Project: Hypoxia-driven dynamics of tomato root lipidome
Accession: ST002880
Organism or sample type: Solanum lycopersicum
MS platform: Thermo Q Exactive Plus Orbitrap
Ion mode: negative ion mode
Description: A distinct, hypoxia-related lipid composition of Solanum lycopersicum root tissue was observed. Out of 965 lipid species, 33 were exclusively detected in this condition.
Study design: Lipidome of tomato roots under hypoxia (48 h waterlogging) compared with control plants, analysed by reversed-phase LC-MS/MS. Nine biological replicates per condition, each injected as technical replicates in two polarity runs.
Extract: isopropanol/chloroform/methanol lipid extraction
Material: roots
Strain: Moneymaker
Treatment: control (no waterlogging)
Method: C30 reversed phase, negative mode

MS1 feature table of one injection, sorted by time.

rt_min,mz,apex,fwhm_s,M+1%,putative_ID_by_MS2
9.98,791.4955,1.0e6,9,50,
10.01,142.9279,5.5e5,45,-,
10.24,822.5295,6.4e6,15,50,PC 36:6; C44H76NO8P [M+HCOO]-
10.29,855.5032,1.2e6,8,51,PI 36:5; C45H77O13P [M-H]-
10.31,981.5795,3.3e6,17,55,
10.34,100.9322,2.9e6,9,-,
10.39,738.5085,2.4e6,17,43,C41H74NO8P [M-H]-
10.42,550.3881,8.7e5,14,30,
10.44,258.9008,1.1e6,50,-,
10.44,134.8934,6.5e5,27,-,
10.44,222.8778,5.4e5,13,-,
10.58,100.9322,3.7e6,14,-,
10.61,734.4770,5.4e6,11,46,C41H70NO8P [M-H]-
10.63,355.3220,9.5e5,11,28,
10.66,112.9842,2.4e7,158,2,
10.71,116.9272,9.3e6,57,-,
10.71,116.9196,2.0e6,57,8,
10.71,212.9104,1.5e6,51,-,
10.71,117.9350,1.1e6,57,-,
10.74,100.9322,4.1e6,11,-,
10.74,118.9229,8.0e5,42,-,
10.74,142.9279,6.9e5,56,-,
10.74,200.8583,6.1e5,50,-,
10.77,133.9224,6.6e5,44,-,
10.77,767.4874,5.7e5,13,52,
10.79,764.4876,1.1e6,13,49,
10.90,798.5297,6.3e5,16,50,
10.93,100.9322,3.7e6,15,-,
11.09,159.9746,1.8e6,42,-,
11.12,100.9322,3.9e6,6,-,
11.12,133.9224,6.0e5,13,-,
11.22,877.2160,1.9e6,8,77,
11.35,786.5297,7.0e5,16,49,
11.36,824.5452,1.8e7,15,49,PC 36:5; C44H78NO8P [M+HCOO]-
11.41,831.5033,4.8e6,8,48,PI 34:3; C43H77O13P [M-H]-
11.43,857.5188,1.3e6,9,49,
11.46,819.5275,5.1e6,12,51,
11.47,983.5951,8.2e5,7,56,
11.53,564.4036,1.3e6,8,31,
11.53,693.4506,1.1e6,15,41,PA 36:5; C39H67O8P [M-H]-
11.56,808.5139,2.7e6,9,43,
11.61,116.9272,6.7e6,14,-,
11.61,100.9322,2.6e6,16,-,
11.61,116.9196,1.3e6,17,-,
11.61,212.9104,7.1e5,24,-,
11.61,786.5296,6.3e5,14,47,
11.83,736.4926,1.8e7,15,45,PE 36:5; C41H72NO8P [M-H]-
11.89,774.5295,5.6e5,13,64,PC 32:2; C40H76NO8P [M+HCOO]-
11.91,743.4873,2.6e6,16,47,PG 34:3; C40H73O10P [M-H]-
11.91,339.2330,9.9e5,50,-,
11.94,766.5031,1.4e6,13,46,
12.02,780.5189,7.8e5,13,39,
12.04,838.5609,5.4e5,13,46,PC 37:5; C45H80NO8P [M+HCOO]-
12.10,758.5426,1.8e7,17,45,C41H76NO11-
12.10,872.5200,3.5e6,17,58,
12.10,845.5188,1.4e6,17,54,PI 35:3; C44H79O13P [M-H]-
12.10,712.5350,1.1e6,17,47,
12.12,826.5302,1.4e6,17,42,
12.15,158.9744,2.0e7,38,3,
12.15,159.9746,2.2e6,56,9,
12.15,156.9800,9.9e5,37,5,
12.17,100.9322,3.9e6,23,-,
12.28,133.9224,6.5e5,31,-,
12.31,112.9842,2.6e7,48,-,
12.31,115.9194,1.7e7,36,0,
12.31,144.9223,1.1e7,33,1,
12.31,116.9272,9.8e6,36,-,
12.31,132.9222,5.5e6,37,-,
12.31,100.9322,4.2e6,13,-,
12.31,116.9196,1.9e6,25,9,
12.31,212.9104,1.4e6,16,-,
12.31,145.9225,1.3e6,33,10,
12.31,258.9008,1.1e6,13,-,
12.31,117.9350,1.1e6,34,-,
12.31,113.9249,8.3e5,56,-,
12.31,118.9229,6.9e5,18,-,
12.31,200.8582,5.6e5,13,-,
12.31,101.9323,5.4e5,34,7,
12.36,189.9204,6.2e5,36,-,
12.39,686.4770,9.8e5,16,43,
12.39,113.9876,5.3e5,63,-,
12.41,817.5146,5.7e5,14,49,
12.47,788.5452,1.4e6,16,-,PC 33:2; C41H78NO8P [M+HCOO]-
12.59,789.5486,7.4e5,15,27,
12.60,826.5607,2.1e7,16,49,
12.60,757.5029,7.1e5,15,-,PG 35:3; C41H75O10P [M-H]-
12.64,833.5187,8.3e6,9,49,PI 34:2; C43H79O13P [M-H]-
12.64,800.5451,5.5e6,15,49,PC 34:3; C42H78NO8P [M+HCOO]-
12.64,100.9321,6.3e5,2,-,
12.72,821.5428,1.3e6,9,53,
12.72,742.5481,7.1e5,9,41,C41H76NO10-
12.75,810.5296,3.6e6,15,53,C44H78NO10P [M-H]-
12.75,959.5952,6.9e5,9,56,
12.75,985.6107,6.2e5,8,59,
12.78,784.5138,1.2e6,16,48,
12.78,116.9195,6.2e5,12,-,
12.80,695.4661,1.4e6,21,42,PA 36:4; C39H69O8P [M-H]-
12.80,954.2336,6.9e5,18,52,
12.80,669.4506,6.4e5,19,46,PA 34:3; C37H67O8P [M-H]-
12.85,772.5584,3.6e6,10,44,C42H78NO11-
12.85,758.4982,6.6e5,12,46,PS 34:2; C40H74NO10P [M-H]-
12.87,886.5358,6.4e5,9,60,
12.90,788.5452,1.2e6,12,47,PC 33:2; C41H78NO8P [M+HCOO]-
12.92,116.9272,4.3e6,32,-,
12.92,383.3533,1.4e6,11,24,
13.00,951.2346,1.7e6,8,86,
13.00,134.8934,5.2e5,10,-,
13.13,700.4927,1.1e6,15,41,PE 33:2; C38H72NO8P [M-H]-
13.16,738.5084,2.2e7,13,46,PE 36:4; C41H74NO8P [M-H]-
13.16,745.5028,6.3e6,12,44,PG 34:2; C40H75O10P [M-H]-
13.19,712.4927,8.3e6,13,44,PE 34:3; C39H72NO8P [M-H]-
13.19,742.5029,1.5e6,11,45,
13.24,782.6382,1.3e6,10,48,
13.24,339.2330,7.9e5,69,-,
13.27,753.5421,8.7e5,10,40,
13.32,756.5188,9.8e5,12,43,
13.34,840.5764,1.9e6,10,52,
13.37,847.5344,4.7e6,10,49,PI 35:2; C44H81O13P [M-H]-
13.39,814.5609,4.0e6,14,48,PC 35:3; C43H80NO8P [M+HCOO]-
13.47,700.4928,1.6e6,14,38,PE 33:2; C38H72NO8P [M-H]-
13.49,973.6109,5.3e5,12,54,
13.52,113.9876,5.9e5,25,-,
13.60,740.5468,4.0e6,15,43,
13.63,772.5137,5.8e5,15,47,PS 35:2; C41H76NO10P [M-H]-
13.66,100.9322,2.9e6,22,-,
13.66,116.9196,1.4e6,22,8,
13.66,117.9350,8.9e5,23,-,
13.68,156.9800,7.3e5,27,-,
13.71,158.9745,1.4e7,25,3,
13.71,115.9194,1.3e7,23,0,
13.71,144.9223,7.2e6,24,1,
13.71,116.9272,7.1e6,24,-,
13.71,132.9222,4.3e6,27,-,
13.71,159.9746,1.6e6,24,-,
13.71,212.9104,8.8e5,21,-,
13.71,145.9225,8.3e5,24,11,
13.71,113.9249,6.1e5,24,-,
13.74,112.9842,2.5e7,38,-,
13.74,258.9008,6.3e5,18,-,
13.79,759.5186,1.6e6,16,47,PG 35:2; C41H77O10P [M-H]-
13.79,752.5240,6.9e5,12,48,PE 37:4; C42H76NO8P [M-H]-
13.82,726.5085,1.4e6,14,42,C40H74NO8P [M-H]-
13.98,802.5609,2.1e7,15,48,
14.08,786.5296,4.1e6,12,46,
14.08,823.5582,1.3e6,9,50,
14.11,961.6108,1.5e6,9,60,
14.13,112.9842,1.4e7,5,3,
14.17,132.9222,1.5e6,9,-,
14.17,100.9322,9.4e5,9,-,
14.19,835.5347,6.7e5,8,39,PI 34:1; C43H81O13P [M-H]-
14.21,828.5765,5.5e6,14,50,
14.23,575.5387,1.6e7,12,37,
14.25,643.5263,3.2e6,12,38,
14.25,574.5326,1.1e6,11,-,
14.27,671.4663,1.8e6,23,41,
14.27,689.5165,1.3e6,14,50,
14.27,116.9195,6.1e5,17,-,
14.29,100.9322,1.5e6,8,-,
14.34,116.9272,4.1e6,33,-,
14.34,132.9222,2.4e6,27,-,
14.34,116.9195,8.0e5,14,9,
14.36,112.9842,2.3e7,19,-,
14.39,797.6048,1.4e6,13,44,
14.50,721.5029,1.0e6,17,41,PG 32:0; C38H75O10P [M-H]-
14.59,714.5084,3.2e7,14,43,PE 34:2; C39H74NO8P [M-H]-
14.60,112.9842,1.0e7,3,-,
14.67,747.5187,5.4e5,12,49,PG 34:1; C40H77O10P [M-H]-
14.72,740.5242,2.1e6,11,44,PE 36:3; C41H76NO8P [M-H]-
14.75,816.5764,8.2e6,12,49,PC 35:2; C43H82NO8P [M+HCOO]-
14.83,800.5453,7.2e5,14,52,
14.87,828.5766,7.4e5,11,48,
14.87,975.6265,6.0e5,10,58,
14.99,842.5921,1.7e6,13,53,
15.02,709.5523,2.9e6,12,41,
15.06,100.9322,2.0e6,14,-,
15.11,766.5398,5.7e5,9,42,
15.13,112.9842,2.6e7,39,2,
15.16,116.9272,6.3e6,38,-,
15.16,100.9322,2.5e6,27,-,
15.16,116.9196,1.3e6,24,-,
15.16,117.9350,8.2e5,24,-,
15.21,735.5188,9.5e5,13,42,PG 33:0; C39H77O10P [M-H]-
15.34,728.5241,1.3e7,14,44,PE 35:2; C40H76NO8P [M-H]-
15.39,116.9195,8.1e5,4,-,
15.42,740.5243,1.0e6,10,44,PE 36:3; C41H76NO8P [M-H]-
15.48,116.9196,1.1e6,19,-,
15.53,754.5398,5.7e5,10,47,C42H78NO8P [M-H]-
15.56,799.5583,1.2e6,11,51,
15.56,113.9876,5.4e5,16,-,
15.64,804.5766,4.2e6,13,45,
15.88,112.9842,2.9e7,82,2,
15.88,830.5923,2.1e6,13,49,PC 36:2; C44H84NO8P [M+HCOO]-
15.96,100.9322,2.8e6,21,-,
16.04,212.9104,1.4e6,26,-,
16.04,258.9009,6.6e5,15,-,
16.06,144.9223,8.6e6,30,1,
16.06,116.9272,7.9e6,30,-,
16.06,132.9223,4.6e6,30,0,
16.06,100.9322,3.3e6,11,-,
16.06,116.9196,1.5e6,27,8,
16.06,117.9350,1.1e6,30,-,
16.06,145.9225,1.1e6,27,11,
16.06,118.9229,6.0e5,29,-,
16.06,133.9224,5.2e5,30,10,
16.09,115.9194,1.3e7,30,-,
16.09,117.9273,9.1e5,30,8,
16.12,113.9249,6.7e5,30,-,
16.22,716.5242,1.5e6,12,43,PE 34:1; C39H76NO8P [M-H]-
16.28,830.5922,4.3e6,13,53,PC 36:2; C44H84NO8P [M+HCOO]-
16.40,113.9876,5.7e5,30,-,
16.43,818.5923,1.9e6,12,49,
16.53,149.9358,8.6e5,49,-,
16.61,258.9008,1.3e6,14,-,
16.61,200.8583,6.9e5,14,-,
16.69,100.9322,3.4e6,24,-,
16.69,116.9196,1.6e6,30,-,
16.72,112.9842,2.8e7,60,3,
16.85,956.6752,8.1e5,11,61,
16.88,742.5397,5.0e6,11,46,
16.96,116.9196,1.3e6,8,-,
17.02,100.9322,3.2e6,19,-,
17.02,730.5398,6.8e5,11,45,PE 35:1; C40H78NO8P [M-H]-
17.02,113.9249,6.7e5,51,-,
17.18,100.9322,3.1e6,8,-,
17.20,113.9876,6.4e5,51,-,
17.31,100.9322,3.4e6,29,-,
17.31,116.9196,1.6e6,24,-,
17.36,814.5608,6.8e5,14,44,PS 38:2; C44H82NO10P [M-H]-
17.52,133.9224,5.7e5,80,-,
17.60,212.9103,1.8e6,80,-,
17.60,118.9229,7.5e5,108,-,
17.79,768.5552,9.6e5,10,45,PE 38:3; C43H80NO8P [M-H]-
17.85,100.9322,3.3e6,18,-,
17.95,832.6078,8.1e5,11,52,
18.03,113.9876,6.8e5,27,-,
18.16,100.9322,3.1e6,21,-,
18.16,860.6472,9.2e5,19,53,C47H90NO12-
18.16,134.8934,8.7e5,16,-,
18.16,258.9008,8.6e5,13,-,
18.32,932.6756,1.3e6,10,54,
18.38,113.9876,6.5e5,13,-,
18.46,158.9745,1.7e7,271,-,
18.46,116.9272,9.1e6,125,-,
18.46,159.9746,1.9e6,271,-,
18.46,145.9225,1.1e6,200,-,
18.46,156.9800,8.8e5,272,5,
18.46,113.9249,7.1e5,101,-,
18.46,133.9224,6.1e5,75,-,
18.48,100.9322,3.9e6,34,-,
18.48,116.9196,1.8e6,70,-,
18.54,116.9196,1.5e6,11,-,
18.56,112.9842,2.9e7,69,-,
18.65,858.6232,8.5e5,13,54,PC 38:2; C46H88NO8P [M+HCOO]-
18.78,113.9876,6.4e5,21,-,
19.10,842.6366,7.3e5,10,53,C47H88NO11-
19.10,113.9876,6.6e5,30,-,
19.24,770.5708,3.8e6,11,48,
19.37,100.9322,3.4e6,29,-,
19.39,116.9196,1.7e6,29,-,
19.47,100.9322,3.4e6,13,-,
19.58,698.5945,7.5e5,11,44,C41H80NO7-
19.58,766.5818,6.4e5,8,39,
19.69,842.5919,1.3e6,14,50,PS 40:2; C46H86NO10P [M-H]-
20.01,113.9876,7.3e5,32,-,
20.14,796.5866,1.8e6,11,49,PE 40:3; C45H84NO8P [M-H]-
20.14,113.9876,6.7e5,16,-,
20.25,115.9194,1.5e7,269,0,
20.25,116.9272,9.8e6,144,-,
20.25,144.9223,9.5e6,268,-,
20.25,132.9222,5.2e6,269,0,
20.25,100.9322,3.8e6,54,-,
20.25,116.9196,1.8e6,13,-,
20.25,117.9350,1.3e6,266,-,
20.25,113.9249,7.4e5,120,-,
20.25,133.9224,6.1e5,82,12,
20.25,114.9327,5.2e5,19,-,
20.27,145.9225,1.1e6,66,-,
20.27,159.9778,5.6e5,271,-,
20.33,160.9728,5.3e5,269,-,
20.38,784.5865,2.1e6,11,43,PE 39:2; C44H84NO8P [M-H]-
20.49,682.5994,1.8e6,8,48,
20.49,750.5868,1.3e6,8,46,
20.49,796.5769,7.8e5,10,67,
20.54,888.6785,1.2e6,16,51,C49H94NO12-
20.57,100.9322,3.5e6,23,-,
20.76,870.6233,5.3e5,10,55,
20.84,856.6077,5.3e5,13,56,C47H88NO10P [M-H]-
20.97,886.6549,1.5e6,11,54,PC 40:2; C48H92NO8P [M+HCOO]-
21.19,116.9196,1.5e6,37,-,
21.21,112.9842,4.1e7,285,2,
21.21,226.9782,8.5e5,29,-,
21.21,293.1761,6.1e5,6,18,C17H25O4-
21.29,810.6022,1.0e6,10,52,PE 41:3; C46H86NO8P [M-H]-
21.40,100.9322,3.2e6,32,-,
21.40,116.9196,1.5e6,10,-,
21.40,117.9350,1.1e6,66,-,
21.43,870.6681,1.0e6,11,53,C49H92NO11-
21.56,798.6022,5.4e6,11,49,PE 40:2; C45H86NO8P [M-H]-
21.64,113.9876,7.2e5,40,-,
21.69,696.6154,1.1e6,10,46,
21.69,764.6027,6.7e5,8,48,
21.74,116.9196,1.2e6,6,-,
21.74,118.9229,5.9e5,27,-,
21.74,226.9781,5.4e5,31,-,
21.82,884.6391,5.6e5,10,52,
21.90,870.6233,9.2e5,11,48,C48H90NO10P [M-H]-
21.96,726.6258,1.4e6,11,50,C43H84NO7-
22.07,900.6703,7.5e5,11,58,PC 41:2; C49H94NO8P [M+HCOO]-
22.14,881.6517,5.4e5,10,60,
22.23,116.9197,8.5e5,10,-,
22.28,339.2330,1.7e6,72,25,
22.31,116.9196,1.2e6,13,-,
22.34,113.9876,6.9e5,10,-,
22.42,824.6180,1.6e6,10,53,PE 42:3; C47H88NO8P [M-H]-
22.47,113.9876,6.7e5,16,-,
22.50,116.9196,1.3e6,13,-,
22.61,116.9196,9.5e5,12,-,
22.66,812.6179,4.1e6,10,51,PE 41:2; C46H88NO8P [M-H]-
22.78,116.9196,1.1e6,11,-,
22.81,100.9322,2.4e6,21,-,
22.84,710.6308,3.8e6,8,48,C43H84NO6-
22.84,778.6182,9.9e5,10,54,
22.84,824.6082,7.7e5,10,48,
22.86,898.6546,6.6e5,10,54,
22.99,369.2185,1.9e6,482,-,C22H29N2O3-
22.99,116.9195,1.2e6,6,-,
23.04,113.9876,7.6e5,40,-,
23.04,226.9781,6.1e5,50,-,
23.15,914.6861,1.3e6,12,60,PC 42:2; C50H96NO8P [M+HCOO]-
23.42,100.9322,2.4e6,11,-,
23.42,117.9350,9.0e5,20,-,
23.45,116.9196,1.1e6,11,-,
23.59,857.6515,1.8e6,10,60,
23.68,831.6361,6.5e5,7,53,
23.72,826.6335,6.4e6,8,52,PE 42:2; C47H90NO8P [M-H]-
23.72,100.9322,6.7e5,6,-,
23.79,339.2330,1.7e6,31,25,
23.79,712.6465,5.8e5,8,54,C43H86NO6-
23.82,369.2185,1.9e6,31,25,
23.87,116.9272,5.1e6,11,-,
23.87,159.9746,1.1e6,25,11,
23.90,158.9745,9.6e6,28,3,
23.92,724.6466,1.0e6,8,46,C44H86NO6-
23.92,117.9273,6.2e5,26,10,
23.95,116.9196,9.3e5,26,-,
23.95,117.9350,7.9e5,15,-,
23.98,116.9272,5.2e6,14,-,
24.00,115.9194,8.0e6,25,-,
24.00,144.9223,4.9e6,24,-,
24.00,132.9222,2.8e6,25,-,
24.00,100.9322,2.0e6,24,-,
24.00,113.9876,7.4e5,22,-,
24.00,145.9225,5.4e5,24,-,
24.03,212.9104,1.1e6,23,-,
24.03,117.9350,6.8e5,11,-,
24.06,226.9781,8.0e5,21,6,
24.24,857.6517,1.7e6,7,58,
24.24,845.6517,5.6e5,9,54,
24.33,116.9196,5.7e5,6,-,
24.41,159.9746,8.0e5,25,10,
24.41,117.9350,5.9e5,7,-,
24.43,158.9745,7.0e6,26,3,
24.46,115.9194,6.4e6,25,-,
24.46,116.9272,4.8e6,24,-,
24.46,144.9224,3.7e6,24,1,
24.46,132.9223,2.4e6,25,-,
24.46,100.9322,1.5e6,16,-,
24.46,116.9196,7.5e5,15,8,
24.46,226.9782,7.4e5,8,-,
24.46,222.8778,5.6e5,21,-,
24.46,117.9273,5.5e5,24,-,
24.49,149.9358,9.9e5,618,-,
24.54,840.6490,2.4e6,8,55,PE 43:2; C48H92NO8P [M-H]-
24.65,339.2331,1.8e6,26,24,
24.65,100.9322,1.3e6,10,-,
24.65,116.9195,6.8e5,10,-,
24.75,871.6673,6.2e5,15,57,
24.77,859.6672,2.4e6,7,57,
24.78,145.0495,5.4e5,68,-,
24.88,116.9272,4.1e6,8,-,
24.90,113.9876,7.7e5,145,-,
24.93,116.9198,6.3e5,5,-,
24.99,112.9842,3.6e7,88,-,
24.99,212.9104,9.5e5,19,-,
24.99,226.9782,9.4e5,16,4,
24.99,117.9350,5.4e5,22,-,
25.01,100.9322,1.4e6,18,-,
25.01,116.9195,6.6e5,8,-,
25.21,873.6829,6.9e5,7,56,
25.21,854.6648,2.1e6,7,52,PE 44:2; C49H94NO8P [M-H]-
25.24,116.9195,6.9e5,6,-,
25.24,117.9350,5.3e5,5,-,
25.27,132.9222,2.0e6,27,-,
25.51,100.9322,1.2e6,8,-,
25.51,248.9604,8.3e5,10,4,
25.68,239.0595,6.0e5,6,-,
25.81,158.9745,7.6e6,101,3,
25.81,115.9194,7.2e6,99,-,
25.81,116.9272,5.6e6,58,-,
25.81,144.9223,4.4e6,99,1,
